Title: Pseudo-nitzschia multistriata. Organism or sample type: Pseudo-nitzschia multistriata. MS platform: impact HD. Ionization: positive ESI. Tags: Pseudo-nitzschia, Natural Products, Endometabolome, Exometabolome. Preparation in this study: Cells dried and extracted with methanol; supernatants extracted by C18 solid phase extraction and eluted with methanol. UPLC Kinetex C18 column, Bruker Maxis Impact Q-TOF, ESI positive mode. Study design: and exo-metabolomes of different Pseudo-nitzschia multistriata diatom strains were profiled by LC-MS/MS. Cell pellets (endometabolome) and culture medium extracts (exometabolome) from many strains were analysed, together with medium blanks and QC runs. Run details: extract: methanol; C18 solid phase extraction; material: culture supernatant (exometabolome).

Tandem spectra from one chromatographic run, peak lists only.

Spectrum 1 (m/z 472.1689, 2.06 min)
strong (>30%): 295.1136
medium (5-30%): 160.0109 296.1164 122.0424 164.0405 113.9986 229.0424 183.0139 257.0412 137.0015 351.0894 281.0898 104.0306
weak (<5%): 211.0296 123.0400 107.0099 191.0551 253.0884

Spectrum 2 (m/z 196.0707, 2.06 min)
strong (>30%): 138.0318 150.9364 107.0085 105.0036 95.0065
medium (5-30%): 110.0316 76.9916 168.9502 79.0079 123.0054 139.0337 108.0143 132.0461 151.0092 83.0150 70.0178 96.0131 105.0310

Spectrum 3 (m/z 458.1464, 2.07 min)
strong (>30%): 281.0891 253.0920 314.0726
medium (5-30%): 315.0794 122.0340 458.1452 282.0929 123.0411 110.0314 139.0642 254.0957 316.0770
weak (<5%): 167.0632 283.0881 124.0493 144.0138 251.0756 249.1143

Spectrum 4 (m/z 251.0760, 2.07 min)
strong (>30%): 210.0448 251.0760 220.0543 179.0227
medium (5-30%): 192.0324 183.0311 211.0477 221.0567
weak (<5%): 180.0266 178.0143 165.0178 212.0414 219.0458 152.0083

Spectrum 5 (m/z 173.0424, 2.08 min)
strong (>30%): 155.0284 128.0131 104.0086
medium (5-30%): 173.0418 156.0322 145.0433 129.0149 146.0258
weak (<5%): 105.0082 138.9836

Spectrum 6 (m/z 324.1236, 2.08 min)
strong (>30%): 106.0250 128.0170 174.0282 160.0115 189.0423 147.0589 175.0586 216.0600
medium (5-30%): 113.9974 132.0485 180.0601 227.0972 123.0414 134.0245 105.0294 86.9820 122.0349 138.0948

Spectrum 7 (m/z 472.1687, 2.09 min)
strong (>30%): 295.1117 160.0119
medium (5-30%): 122.0394 296.1153 281.0883 164.0408 113.9985 123.0411 229.0419 104.0302 191.0546 183.0101 253.0923 315.0796 257.0392 314.0736 128.0164 351.0899

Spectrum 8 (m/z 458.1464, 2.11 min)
strong (>30%): 281.0887 253.0914 314.0714 122.0343
medium (5-30%): 315.0786 458.1457 123.0413 282.0917 110.0318 167.0627 254.0948 283.0871 316.0750
weak (<5%): 139.0632 251.0755 124.0484 221.1148

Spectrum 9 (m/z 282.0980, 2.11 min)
strong (>30%): 123.0422 124.0498 110.0318
medium (5-30%): 253.0916 221.1161 137.0474 204.0876 148.0632 144.0139
weak (<5%): 223.0783 147.0582 122.0343 139.0640

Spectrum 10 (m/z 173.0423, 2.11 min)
strong (>30%): 155.0284 104.0087 128.0133
medium (5-30%): 173.0419 156.0313 145.0427 129.0156
weak (<5%): 95.0056 105.0082 146.0264

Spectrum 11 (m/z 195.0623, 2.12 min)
strong (>30%): 138.0318 195.0611
medium (5-30%): 105.0049 110.0319 95.0062 107.0093 123.0054 139.0345 151.0071 76.9921 79.0083 109.0004 150.9353 83.0162
weak (<5%): 91.0109 72.8892 85.0087 105.0281

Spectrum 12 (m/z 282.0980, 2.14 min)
strong (>30%): 123.0420 124.0494 110.0319
medium (5-30%): 253.0914 221.1166 137.0478 148.0621 204.0873 147.0586 144.0143
weak (<5%): 222.1230 223.0788 122.0341 249.1150 125.0517

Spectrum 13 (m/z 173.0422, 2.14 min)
strong (>30%): 155.0285 128.0132 104.0090
medium (5-30%): 173.0418 156.0315 145.0417 105.0093
weak (<5%): 129.0159

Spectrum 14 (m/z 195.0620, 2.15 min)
strong (>30%): 138.0318
medium (5-30%): 195.0613 105.0050 110.0317 107.0088 123.0047 95.0081 139.0343 83.0149 150.9371
weak (<5%): 151.0108 79.0094 133.0656 76.9935

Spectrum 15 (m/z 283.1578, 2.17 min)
strong (>30%): 123.0422 110.0320 124.0497
medium (5-30%): 137.0475 144.0145 221.1164 89.0164 253.0935 204.0888 82.0070 122.0348 223.0781
weak (<5%): 125.0530 107.0193 281.0901 139.0629 80.9986

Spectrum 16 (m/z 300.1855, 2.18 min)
strong (>30%): 89.0159 123.0426 133.0509 110.0312 124.0496 281.0901
medium (5-30%): 253.0920 177.0835 122.0333 237.1115 144.0140 137.0476 80.9988 93.0267 239.1236 221.1185 111.0343 139.0621

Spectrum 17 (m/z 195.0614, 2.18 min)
strong (>30%): 138.0319
medium (5-30%): 195.0615 110.0321 123.0058 95.0070 105.0040 107.0094 139.0359 83.0154
weak (<5%): 79.0083 76.9932 151.0081 109.0004

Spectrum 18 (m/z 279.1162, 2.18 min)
strong (>30%): 147.0583 123.0421 110.0321 124.0499
medium (5-30%): 122.0334 137.0465 148.0606 144.0144 253.0908 204.0883
weak (<5%): 107.0206 221.1154 82.0079 106.0248 163.0629 186.0731 117.0323

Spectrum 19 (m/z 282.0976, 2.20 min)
strong (>30%): 123.0420 124.0496 110.0321
medium (5-30%): 253.0919 221.1172 137.0477 204.0876 122.0343 144.0144 223.0779 125.0536
weak (<5%): 111.0350 249.1153 139.0637 254.0950

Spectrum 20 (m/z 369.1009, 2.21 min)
strong (>30%): 160.0120 128.0168 193.0711 174.0297 113.9981
medium (5-30%): 123.0422 279.1001 99.9976 107.0087 86.9817 129.0196 122.0331 130.0123 161.0139 178.0595 137.0003 194.0737 175.0326

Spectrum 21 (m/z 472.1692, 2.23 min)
strong (>30%): 295.1129 160.0114
medium (5-30%): 296.1159 164.0406 122.0432 229.0415 113.9984 104.0302 257.0395 183.0110 107.0097 191.0546
weak (<5%): 211.0277 124.9982 281.0905 136.9996 351.0884 123.0436

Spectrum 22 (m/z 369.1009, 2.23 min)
strong (>30%): 160.0122 128.0167 174.0297 193.0710 113.9984
medium (5-30%): 279.0992 123.0424 107.0096 122.0337 86.9814 136.9996 146.0301 136.0412 99.9976 161.0147 229.0424 325.1081 110.0318

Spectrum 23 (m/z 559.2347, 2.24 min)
strong (>30%): 559.2325 122.0347 429.1653 149.0438 124.0492
medium (5-30%): 123.0409 263.1271 160.0117 541.2198 253.0927 270.1201 412.1377 167.0635 283.1027 281.0886 110.0323 430.1685 314.0755

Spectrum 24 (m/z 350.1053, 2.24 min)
strong (>30%): 160.0118 113.9987
medium (5-30%): 191.0553 161.0153 123.0418
weak (<5%): 162.0092 122.0347

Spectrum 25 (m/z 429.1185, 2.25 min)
strong (>30%): 122.0341 281.0909 123.0420 253.0927 110.0327 124.0491 150.0458
medium (5-30%): 106.0248 249.1116 167.0608 427.2145 314.0708 215.0996 282.0940 254.0963 173.0423 189.0621 263.1272

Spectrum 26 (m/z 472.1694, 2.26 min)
strong (>30%): 295.1131 160.0119
medium (5-30%): 296.1154 164.0400 122.0430 229.0420 113.9986 104.0299 257.0389 191.0543 107.0092 183.0117
weak (<5%): 211.0289 351.0889 124.9972 136.9998 86.0162 161.0143

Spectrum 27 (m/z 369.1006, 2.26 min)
strong (>30%): 160.0119 128.0166 174.0300 113.9983 193.0712
medium (5-30%): 279.0985 107.0095 122.0348 86.9818 123.0424 325.1081 136.9998 129.0204 146.0302 161.0144 229.0405 99.9986 183.0129

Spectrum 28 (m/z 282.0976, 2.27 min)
strong (>30%): 123.0421 124.0497 110.0316
medium (5-30%): 253.0910 221.1164 137.0470 144.0135 204.0870 122.0335 223.0777
weak (<5%): 280.1706 280.2081 139.0632 125.0541 104.9423 264.1718 111.0357 135.0459

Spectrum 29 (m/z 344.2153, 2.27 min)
strong (>30%): 89.0158 133.0505
medium (5-30%): 123.0414 177.0848 110.0320 342.1844 106.0244 122.0358 107.0307 134.0531 221.1157 124.0512 90.0200 327.1893 107.0092
weak (<5%): 91.0105 148.0456 161.0614

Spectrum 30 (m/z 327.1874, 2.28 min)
strong (>30%): 128.0165 89.0163 123.0426 174.0297 325.1496 133.0522
medium (5-30%): 107.0097 122.0345 136.0410 139.0408 193.0706 195.1124 106.0246 164.0400 91.0103 325.1145 113.9989 105.0289
